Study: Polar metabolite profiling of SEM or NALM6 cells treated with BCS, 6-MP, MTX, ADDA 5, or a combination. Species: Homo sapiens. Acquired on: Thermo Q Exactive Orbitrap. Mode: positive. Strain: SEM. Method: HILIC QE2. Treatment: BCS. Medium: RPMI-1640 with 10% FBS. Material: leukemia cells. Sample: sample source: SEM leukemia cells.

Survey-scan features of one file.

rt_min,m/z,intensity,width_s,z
10.89,95.060,4.6e5,47,-
10.89,289.066,3.6e5,18,-
10.89,285.071,3.4e5,21,-
10.89,389.130,3.1e5,13,-
10.89,346.076,2.5e5,35,-
10.89,447.067,1.9e5,9,-
10.89,315.082,1.6e5,59,-
10.89,325.064,1.4e5,18,-
10.91,273.037,1.0e6,19,1
10.91,484.130,7.2e5,18,1
10.91,467.101,3.1e5,15,-
10.91,161.056,1.6e5,22,-
10.91,324.058,1.5e5,24,-
10.94,277.055,1.6e5,15,-
10.96,277.103,7.8e5,6,-
10.96,362.069,6.0e5,12,-
10.96,313.029,4.8e5,15,-
10.96,216.087,4.6e5,6,-
10.96,363.103,1.8e5,60,-
10.99,377.082,8.1e5,55,-
10.99,318.081,5.7e5,18,-
10.99,385.038,2.0e5,13,-
10.99,190.050,1.5e5,511,-
11.04,261.072,1.6e6,18,1
11.04,389.080,4.8e5,15,-
11.04,318.093,4.0e5,18,-
11.04,385.087,2.3e5,19,-
11.04,243.061,2.0e5,34,-
11.04,288.082,1.5e5,15,-
11.04,252.993,1.4e5,12,-
11.06,308.097,6.9e5,31,-
11.06,393.102,2.7e5,18,-
11.06,376.098,2.3e5,15,-
11.08,348.056,9.9e5,16,1
11.08,320.061,7.5e5,31,1
11.08,236.076,7.2e5,24,-
11.08,331.077,5.7e5,35,1
11.08,274.055,4.4e5,25,-
11.08,310.076,4.4e5,44,-
11.08,229.046,3.5e5,10,-
11.08,275.040,2.9e5,15,-
11.08,346.124,1.5e5,16,-
11.11,313.066,1.4e6,15,1
11.11,349.087,8.8e5,16,1
11.11,366.103,6.5e5,16,-
11.11,282.082,4.8e5,16,-
11.11,448.120,2.8e5,53,-
11.11,551.953,2.1e5,22,-
11.11,253.045,1.8e5,10,-
11.11,305.061,1.4e5,9,-
11.13,304.066,1.0e6,19,1
11.13,627.949,5.3e5,16,1
11.13,292.066,2.8e5,41,-
11.13,222.061,2.6e5,27,-
11.13,184.066,2.1e5,38,-
11.13,336.103,2.0e5,19,-
11.13,302.050,1.6e5,59,-
11.16,584.088,1.2e6,13,1
11.16,589.009,3.7e5,16,1
11.16,277.103,3.5e5,13,-
11.16,759.974,2.9e5,16,1
11.16,97.029,2.6e5,15,-
11.16,370.097,2.4e5,32,-
11.16,424.108,2.3e5,35,-
11.16,546.999,2.2e5,16,-
11.16,308.062,2.1e5,37,-
11.16,746.097,2.0e5,16,-
11.16,165.051,1.9e5,18,-
11.16,410.025,1.7e5,16,-
11.16,262.056,1.6e5,21,-
11.16,81.999,1.6e5,12,-
11.16,335.060,1.5e5,16,-
11.16,258.080,1.3e5,13,-
11.16,97.028,1.3e5,41,-
11.18,422.035,6.3e5,16,-
11.18,180.050,3.5e5,13,-
11.18,252.071,2.5e5,18,-
11.18,461.103,2.4e5,15,-
11.18,753.970,2.1e5,16,-
11.18,348.092,2.0e5,25,-
11.18,589.043,1.9e5,19,-
11.18,376.087,1.6e5,38,-
11.18,912.004,1.4e5,12,-
11.21,333.093,1.5e6,13,1
11.21,314.108,5.3e5,21,-
11.21,236.124,2.8e5,18,-
11.21,479.114,2.1e5,34,-
11.21,476.102,1.7e5,13,-
11.21,436.107,1.3e5,84,-
11.23,348.070,1.1e6,25,-
11.23,291.129,8.3e5,13,1
11.23,277.066,4.3e5,28,-
11.23,442.063,2.8e5,43,-
11.23,268.066,1.9e5,12,-
11.23,246.985,1.5e5,13,-
11.23,344.108,1.3e5,18,-
11.23,305.050,1.3e5,28,-
11.26,318.045,1.8e5,12,-
11.28,317.061,2.9e5,19,-
11.28,422.092,2.2e5,19,-
11.28,176.038,1.6e5,10,-
11.30,364.065,3.0e5,13,-
11.30,426.991,1.5e5,23,-
11.30,538.084,1.3e5,12,-
11.33,303.047,7.5e5,19,-
11.33,335.072,3.9e5,19,-
11.33,260.197,1.4e5,16,-
11.35,706.015,9.0e5,12,1
11.35,359.070,3.3e5,16,-
11.35,803.992,1.4e5,9,-
11.38,353.093,9.6e5,13,-
11.38,251.087,4.7e5,24,-
11.38,343.039,1.8e5,13,-
11.38,429.039,1.8e5,31,-
11.38,744.082,1.5e5,10,-
11.38,375.063,1.3e5,9,-
11.38,70.029,1.3e5,12,-
11.40,74.024,8.5e5,15,-
11.40,131.045,8.3e5,13,-
11.40,156.027,5.4e5,13,-
11.40,375.075,4.8e5,10,-
11.40,157.061,2.6e5,16,-
11.40,215.007,2.4e5,15,-
11.40,243.026,1.5e5,15,-
11.40,200.067,1.5e5,9,-
11.40,135.042,1.4e5,19,-
11.40,882.058,1.4e5,9,-
11.43,178.048,2.5e5,13,-
11.43,155.082,2.1e5,41,-
11.43,221.014,1.3e5,12,-
11.45,211.035,2.9e5,13,-
11.45,316.066,2.4e5,81,-
11.45,181.025,2.3e5,12,-
11.45,134.050,2.2e5,12,-
11.45,334.088,1.8e5,18,-
11.45,177.044,1.7e5,12,-
11.45,319.113,1.7e5,13,-
11.48,362.119,1.6e6,13,1
11.48,231.097,6.4e5,6,-
11.48,296.097,5.8e5,6,-
11.48,391.044,4.7e5,16,-
11.48,249.108,4.1e5,7,-
11.48,206.114,3.6e5,30,-
11.48,216.087,3.6e5,15,-
11.48,269.038,2.4e5,15,-
11.48,202.035,1.7e5,18,-
11.48,134.041,1.6e5,10,-
11.48,430.094,1.6e5,7,-
11.48,441.079,1.5e5,25,-
11.53,365.069,5.5e5,13,-
11.53,375.114,4.3e5,15,-
11.53,307.066,2.3e5,13,-
11.55,470.080,2.8e5,16,-
11.55,360.113,2.7e5,15,-
11.55,243.050,1.6e5,15,-
11.57,242.642,1.4e6,15,2
11.57,343.054,2.4e5,12,-
11.57,350.156,2.0e5,13,-
11.57,287.087,1.8e5,15,-
11.57,484.276,1.6e5,16,-
11.57,495.110,1.6e5,36,-
11.60,470.114,2.2e5,19,-
11.60,447.018,1.4e5,34,-
11.62,230.027,1.1e6,24,1
11.62,231.061,7.0e5,34,1
11.62,207.061,4.0e5,37,-
11.62,404.025,3.1e5,18,-
11.62,252.993,2.2e5,22,-
11.65,147.029,8.8e5,36,-
11.65,290.146,1.6e5,10,-
11.65,251.027,1.4e5,15,-
11.67,189.051,7.2e5,31,-
11.67,334.077,6.7e5,55,-
11.67,181.009,5.1e5,19,-
11.67,451.119,4.6e5,18,1
11.67,361.087,3.3e5,21,-
11.67,162.040,2.6e5,42,-
11.67,410.092,1.6e5,22,-
11.67,513.120,1.5e5,37,-
11.70,352.087,5.7e5,79,-
11.70,645.131,3.0e5,13,1
11.70,246.001,2.8e5,24,-
11.70,512.047,1.4e5,13,-
11.75,617.947,3.7e5,42,-
11.75,537.038,2.2e5,28,1
11.77,377.082,1.4e6,15,1
11.77,474.085,2.2e5,21,-
11.77,469.130,2.1e5,22,-
11.77,434.092,2.1e5,22,-
11.77,340.080,1.5e5,7,-
11.80,236.124,7.9e5,22,-
11.80,336.092,2.6e5,24,-
11.80,275.051,2.0e5,18,-
11.80,156.029,1.9e5,43,-
11.82,216.050,1.6e6,15,1
11.82,260.040,1.1e6,13,1
11.82,346.088,4.3e5,19,-
11.82,383.093,3.8e5,34,-
11.82,344.108,3.5e5,13,-
11.82,444.078,1.6e5,15,-
